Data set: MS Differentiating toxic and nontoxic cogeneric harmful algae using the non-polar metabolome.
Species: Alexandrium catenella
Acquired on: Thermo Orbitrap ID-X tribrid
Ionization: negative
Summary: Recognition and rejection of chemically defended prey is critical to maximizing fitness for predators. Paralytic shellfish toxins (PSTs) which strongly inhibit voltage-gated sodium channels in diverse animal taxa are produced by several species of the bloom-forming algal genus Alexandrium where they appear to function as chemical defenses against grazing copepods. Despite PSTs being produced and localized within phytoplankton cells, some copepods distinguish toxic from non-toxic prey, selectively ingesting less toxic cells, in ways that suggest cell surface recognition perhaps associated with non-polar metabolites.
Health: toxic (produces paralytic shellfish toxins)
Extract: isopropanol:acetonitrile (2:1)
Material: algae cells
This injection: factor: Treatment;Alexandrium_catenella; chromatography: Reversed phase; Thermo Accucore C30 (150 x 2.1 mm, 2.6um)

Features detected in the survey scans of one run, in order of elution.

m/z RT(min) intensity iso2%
906.567 3.24 3.2e5 35
1065.271 3.24 1.8e5 -
772.558 3.24 1.5e5 -
505.333 3.24 3.6e5 -
1490.075 3.24 1.8e5 46
837.516 3.24 1.5e5 -
1803.162 3.24 1.1e5 58
818.496 3.25 1.0e5 -
565.520 3.25 1.0e5 -
909.567 3.25 7.1e4 -
644.474 3.26 3.9e5 -
625.516 3.26 1.8e5 -
833.553 3.26 9.8e4 -
756.520 3.26 8.5e4 -
772.491 3.26 8.5e4 -
1390.044 3.27 2.1e5 39
756.530 3.27 1.2e5 -
757.543 3.27 1.1e5 -
757.528 3.28 1.0e5 -
743.510 3.28 9.8e4 -
756.542 3.29 1.7e5 -
645.478 3.29 1.5e5 -
173.435 3.29 1.4e5 -
760.558 3.29 7.8e4 -
790.548 3.30 3.8e5 -
1562.111 3.30 7.8e4 -
1422.993 3.31 1.3e5 47
809.963 3.31 1.1e5 -
823.245 3.31 9.1e4 -
1561.050 3.32 1.2e5 65
803.543 3.33 1.5e5 -
549.433 3.34 3.1e5 -
1656.118 3.34 1.2e5 -
695.433 3.34 9.6e4 -
405.017 3.34 9.4e4 -
1694.128 3.34 9.0e4 -
369.035 3.34 7.0e4 -
849.549 3.35 1.5e5 -
623.464 3.35 1.3e5 -
1212.917 3.35 1.0e5 -
